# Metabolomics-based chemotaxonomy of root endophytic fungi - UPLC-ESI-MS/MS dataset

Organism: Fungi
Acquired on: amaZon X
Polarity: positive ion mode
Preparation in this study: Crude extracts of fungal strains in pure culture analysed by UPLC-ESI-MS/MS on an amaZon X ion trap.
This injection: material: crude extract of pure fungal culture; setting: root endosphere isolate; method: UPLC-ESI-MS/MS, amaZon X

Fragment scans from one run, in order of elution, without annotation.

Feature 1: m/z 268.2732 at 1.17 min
S (25-100%): [249.053 250.012]
M (5-25%): [109.959 123.035 132.915 136.024 139.022 149.049 150.044 151.077 152.047 158.937 175.053 178.960 182.079 183.209 188.959 193.084 220.901 224.975 226.082 231.145 238.160 238.959 247.995 249.251 251.079 257.111]

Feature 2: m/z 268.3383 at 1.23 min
S (25-100%): [136.008 150.001 233.154 248.089 249.034 249.972 250.969 257.180]
M (5-25%): [119.084 120.022 124.996 159.866 175.022 177.086 181.044 208.932 211.081 220.918 221.991 223.022 226.090 238.024 239.021 246.949 247.857 251.155 252.959 265.897]

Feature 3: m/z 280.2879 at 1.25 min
S (25-100%): [179.988]
M (5-25%): [153.026 181.012 181.985 252.034]
W (0-5%): [249.074]

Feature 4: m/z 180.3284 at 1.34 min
S (25-100%): [150.990 159.928 160.854 161.894 162.804 163.011]
M (5-25%): [102.865 119.897 149.928 153.080 161.082]
W (0-5%): [120.094]

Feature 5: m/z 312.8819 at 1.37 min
S (25-100%): [109.044 123.098 135.013 149.024 237.163 255.207 294.220 295.251]
M (5-25%): [103.034 110.973 121.069 131.034 136.998 137.180 165.161 172.197 219.151 238.937 252.874 269.704 270.958 277.148 285.933 292.996 295.965 296.707 298.999 310.196]

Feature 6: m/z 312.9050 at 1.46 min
S (25-100%): [109.103 111.095 123.028 219.009 237.123 257.148 293.046 294.168]
M (5-25%): [135.038 138.965 149.031 151.021 163.109 172.208 177.115 219.929 239.192 252.895 266.077 270.198 274.836 276.953 286.020 290.054 294.978 302.366 309.366 311.350]

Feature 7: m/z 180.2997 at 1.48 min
S (25-100%): [135.085 152.965 163.004]
M (5-25%): [119.951 148.022 149.960 150.903 153.157 158.896 161.865]

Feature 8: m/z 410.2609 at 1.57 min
S (25-100%): [162.011 189.989 191.060 283.101 284.130]
M (5-25%): [134.061 163.093 203.052 217.126 269.101 281.199 288.982 290.044 334.088 336.025 348.933 351.008 369.040 388.037 390.884 391.324 393.332]
W (0-5%): [121.035 177.030 191.977 227.125 243.135 320.986]

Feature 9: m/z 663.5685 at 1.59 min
S (25-100%): [551.245 552.229 607.278 608.241]
M (5-25%): [495.265 496.194]
W (0-5%): [334.131 553.282 607.754 609.187]

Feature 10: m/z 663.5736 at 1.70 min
S (25-100%): [495.199 551.246 552.221 607.258 608.271]
M (5-25%): [496.134 553.341]

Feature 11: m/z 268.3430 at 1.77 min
S (25-100%): [150.032 207.118 218.897 220.957 225.959 230.914 237.022 247.946 248.128 248.941 249.136 249.996 250.190]
M (5-25%): [105.116 108.960 122.984 124.053 135.974 137.100 152.040 189.035 190.003 193.209 205.014 220.275 223.944 232.084 251.030]

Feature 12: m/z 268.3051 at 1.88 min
S (25-100%): [248.035 249.128 250.063 250.972]
M (5-25%): [109.053 110.982 114.071 122.959 125.143 138.070 149.958 150.983 153.116 172.990 176.178 177.102 177.897 188.809 209.116 211.986 219.993 223.033 225.012 239.149 240.206 245.056 251.184 253.150]

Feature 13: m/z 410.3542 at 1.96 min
S (25-100%): [162.031 189.996 191.077 283.086 284.141]
M (5-25%): [134.135 174.988 177.152 203.080 217.044 288.919 297.115 299.161 312.262 333.884 335.053 336.057 348.903 351.260 365.152 367.988 389.477 389.888 390.669 391.054 392.087 393.349 396.241]

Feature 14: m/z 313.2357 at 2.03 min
S (25-100%): [109.089 123.041 149.070 163.016 219.165 237.152 239.097 257.143 275.057 294.246 295.028 295.880 297.168]
M (5-25%): [111.129 113.044 121.049 134.945 135.123 137.028 169.066 238.069 250.897 253.062 268.037 269.756 271.976 277.174 293.204]

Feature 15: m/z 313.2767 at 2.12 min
S (25-100%): [109.113 123.074 125.146 135.068 137.105 163.043 237.186 239.162 257.115 283.810 292.988 294.213 295.030 295.982]
M (5-25%): [122.835 195.005 219.087 238.288 253.756 255.098 257.229 265.888 268.149 282.975 293.829 297.124 299.301 308.084]

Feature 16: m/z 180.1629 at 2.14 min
S (25-100%): [152.928 155.829 158.911 159.891 160.960 162.880]
M (5-25%): [107.022 120.972 122.991 137.865 138.125 147.987 150.053 155.959 165.053 177.835]
W (0-5%): [137.083]

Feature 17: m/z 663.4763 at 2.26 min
S (25-100%): [495.222 551.244 552.220 607.282]
M (5-25%): [496.198 608.244]
W (0-5%): [551.598 627.149 644.042]

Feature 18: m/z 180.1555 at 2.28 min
S (25-100%): [108.959 122.991 147.979 152.977 159.859 160.894 163.057]
M (5-25%): [119.886 121.136 132.022 144.958 146.053 159.052 161.897 165.020]

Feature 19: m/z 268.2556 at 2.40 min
S (25-100%): [150.027 207.049 208.941 248.996 250.046 251.017]
M (5-25%): [136.115 147.022 164.966 188.992 192.053 204.987 205.772 216.834 218.834 221.034 221.991 222.989 223.834 226.086 231.993 238.260 239.084 245.017 245.969 247.022 247.989 257.262]

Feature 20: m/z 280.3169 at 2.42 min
S (25-100%): [179.993]
M (5-25%): [152.961 181.990]
W (0-5%): [120.052 181.079 229.996 260.018 263.114]

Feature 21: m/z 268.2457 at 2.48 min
S (25-100%): [149.937 220.924 224.874 249.131 250.005 251.003]
M (5-25%): [109.095 111.021 121.084 122.999 151.990 152.897 158.960 163.115 175.116 182.165 183.085 205.083 206.892 209.008 220.089 221.089 223.928 230.811 239.241 241.213 248.744 251.162]

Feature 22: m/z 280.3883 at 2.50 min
S (25-100%): [179.985]
M (5-25%): [152.952 182.020]
W (0-5%): [147.967 180.991 263.092]

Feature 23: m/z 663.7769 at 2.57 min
S (25-100%): [551.254 552.221 607.245 608.221]
M (5-25%): [495.234 496.163 553.246 607.624 608.407 609.263]
W (0-5%): [551.767 627.000 643.876]

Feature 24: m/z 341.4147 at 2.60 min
S (25-100%): [109.051 111.070 121.122 125.053 153.081 192.959 212.992 231.177 249.209 284.261 285.229 296.163 297.772 318.936 322.203 323.365 323.931 324.197 327.886]
M (5-25%): [126.991 136.875 172.022 222.960 236.129 308.144 325.377 337.818 339.792]

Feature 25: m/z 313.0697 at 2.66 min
S (25-100%): [109.112 117.081 123.010 135.049 137.142 151.114 163.060 170.920 219.160 237.150 270.784 284.147 293.081 294.088]
M (5-25%): [124.989 133.115 135.927 175.160 221.130 252.868 255.028 257.113 283.019 294.315 295.023 295.197 295.894 296.119]

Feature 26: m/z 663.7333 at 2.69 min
S (25-100%): [551.210 552.283 607.289 608.248]
M (5-25%): [495.215 496.187 553.173]
W (0-5%): [600.100 607.653 609.366]

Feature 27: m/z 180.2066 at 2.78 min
S (25-100%): [159.997]
M (5-25%): [115.047 117.045 121.021 132.022 134.957 137.085 149.939 153.013 155.808 160.978 162.840 163.016]

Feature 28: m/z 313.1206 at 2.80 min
S (25-100%): [109.073 136.979 149.108 177.070 219.119 237.164 257.190 292.967 294.125 297.252]
M (5-25%): [107.088 123.121 125.034 127.022 134.996 171.012 222.962 253.922 254.982 255.236 266.018 277.024 277.835 284.714 293.266 294.975 295.183 296.248]

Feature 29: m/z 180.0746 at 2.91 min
S (25-100%): [149.996 152.971 159.986 160.932 163.077]
M (5-25%): [119.899 123.053 136.928 147.928 151.897 155.865 158.885 161.894]

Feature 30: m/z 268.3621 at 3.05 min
S (25-100%): [150.028 231.031 249.117 249.870 250.102 251.095]
M (5-25%): [109.052 127.066 177.120 188.909 191.029 205.991 207.045 212.100 220.913 222.928 224.053 225.869 228.960 230.196 232.015 233.115 236.116 236.849 239.081 247.910 251.804 252.242]

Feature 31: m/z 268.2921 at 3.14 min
S (25-100%): [238.013 248.142 249.031 249.963 251.015]
M (5-25%): [112.116 136.084 137.047 150.000 165.096 167.991 183.990 185.115 192.870 206.919 208.919 212.180 213.128 225.116 226.054 231.092 233.080 234.991 238.838 239.022 239.213 241.115 249.257]

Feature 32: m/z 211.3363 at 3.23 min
S (25-100%): [150.937 168.016 191.075]
M (5-25%): [113.960 137.022 151.072 151.959 155.065 166.053 183.024 191.891 192.056 193.009 193.212 193.829 195.926]
W (0-5%): [150.059 175.022]

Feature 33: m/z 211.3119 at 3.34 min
S (25-100%): [151.002 181.020 191.993]
M (5-25%): [125.022 136.959 138.053 152.986 165.073 167.994 168.866 190.957 193.052 194.865]
W (0-5%): [155.127 163.835 182.991 188.928 191.132]

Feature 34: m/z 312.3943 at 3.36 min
S (25-100%): [109.083 144.990 177.005 187.965 294.058]
M (5-25%): [106.964 117.037 123.065 151.020 175.023 176.036 177.983 213.095 215.077 219.096 238.963 252.855 253.092 257.257 266.054 275.095 282.176 289.806 290.014 292.955 294.213 295.079 310.268]

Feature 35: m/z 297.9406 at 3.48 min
S (25-100%): [180.018 280.013]
W (0-5%): [152.974 182.007 281.015]

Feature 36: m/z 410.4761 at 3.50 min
S (25-100%): [162.028 189.999 191.072 283.058 288.950 381.975]
M (5-25%): [134.079 163.069 209.118 229.111 253.112 284.115 285.094 312.117 336.080 362.950 370.052 373.036 374.821 379.183 382.921 388.132 388.904 390.382 391.065 392.068 392.902 408.952]

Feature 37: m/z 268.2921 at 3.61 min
S (25-100%): [249.036 250.024 251.060]
M (5-25%): [108.973 120.910 123.086 135.981 137.024 148.965 150.031 150.890 158.935 160.913 165.142 176.913 177.110 190.990 203.081 204.970 213.071 231.959 232.884 238.821 247.948 251.945 254.866 260.053]
W (0-5%): [131.082]

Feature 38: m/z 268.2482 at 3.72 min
S (25-100%): [222.073 248.046 248.967 249.808 250.033 250.966]
M (5-25%): [114.022 136.088 136.959 138.834 150.041 166.897 178.928 180.096 182.135 190.958 204.891 220.747 225.959 231.015 232.981 238.806 239.078 246.876 249.113 251.975 257.121 264.860]

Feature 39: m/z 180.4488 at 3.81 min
S (25-100%): [133.178 160.028 160.873 161.922 162.933]
M (5-25%): [109.130 112.147 120.987 122.982 155.896 160.981 163.164]

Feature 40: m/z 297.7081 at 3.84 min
S (25-100%): [179.972 280.036]
M (5-25%): [278.137 279.046]
W (0-5%): [182.025 281.239]

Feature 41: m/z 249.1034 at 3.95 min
S (25-100%): [131.038 159.076 161.007 186.986 189.027 230.970]
M (5-25%): [117.077 123.019 129.065 132.931 133.168 140.919 144.998 156.988 171.053 172.987 199.072 203.966 205.021 215.959 216.928 218.970 221.047 222.084 228.950 230.016 232.036]
W (0-5%): [115.140]

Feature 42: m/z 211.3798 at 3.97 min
S (25-100%): [100.067 111.021 119.010 146.899 164.022 181.115 182.043 190.914 191.118 192.014 192.937 193.803 201.803]
M (5-25%): [109.959 121.021 122.959 150.084 150.896 152.927 162.928 167.089 168.021 183.030 194.023 209.195]

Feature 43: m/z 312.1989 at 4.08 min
S (25-100%): [145.003 176.994 187.945]
M (5-25%): [117.087 146.053 175.025 177.952 188.977 293.133]
W (0-5%): [137.150 205.956 266.972 294.995]

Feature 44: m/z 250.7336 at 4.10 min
S (25-100%): [206.979 232.036]
M (5-25%): [161.013 230.947 233.038]
W (0-5%): [205.063 218.993]

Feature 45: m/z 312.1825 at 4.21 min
S (25-100%): [145.014 176.990 187.940 257.015 274.995 280.026 283.010 292.114 293.065 294.105]
M (5-25%): [109.052 117.049 151.092 187.066 197.018 210.069 220.085 225.020 230.886 237.126 239.072 249.017 250.950 251.979 278.970 280.979 295.052 308.757]

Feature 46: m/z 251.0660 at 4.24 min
S (25-100%): [191.015 230.998 232.053 232.974]
M (5-25%): [127.017 136.050 149.985 150.977 166.960 171.116 175.960 177.022 187.028 193.023 197.085 200.992 202.892 206.002 206.993 214.952 219.007 223.051 231.141]
W (0-5%): [162.928 194.927 234.028 234.834 235.120]

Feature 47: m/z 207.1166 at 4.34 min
S (25-100%): [118.989 146.914 147.137 148.084 162.948 187.082]
M (5-25%): [105.080 107.045 122.082 127.053 137.021 144.990 149.022 158.998 164.182 164.928 177.147 182.803 186.885 187.844 188.775 189.116]

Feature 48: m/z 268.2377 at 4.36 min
S (25-100%): [176.964 219.046 233.057 238.983 248.179 249.040 251.050]
M (5-25%): [120.959 147.027 149.035 150.118 174.968 187.030 187.980 192.067 202.953 206.941 209.994 221.014 221.959 223.018 231.094 233.992 234.991 240.741 249.762 250.052 256.242]

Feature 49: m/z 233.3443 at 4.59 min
S (25-100%): [173.024 190.052 204.988 215.059]
M (5-25%): [138.857 150.022 156.918 165.102 172.139 174.062 174.939 175.868 181.103 187.013 188.084 190.897 193.897 197.084 203.035 204.084 205.928 213.042 213.947 215.897 217.907]

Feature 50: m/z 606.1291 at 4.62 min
S (25-100%): [517.958 518.888 561.893 562.939 588.025 588.948]
M (5-25%): [297.960 299.160 308.026 396.972 489.999 514.990 534.052 543.893 547.908 551.804 559.141 564.076 568.943 570.782 573.367 575.035 578.076 586.132 586.953 589.860 593.496 597.052]

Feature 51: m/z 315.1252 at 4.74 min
S (25-100%): [281.099 283.008]
M (5-25%): [245.073 263.058 284.040 297.030]
W (0-5%): [175.027 193.020 202.996 296.006]
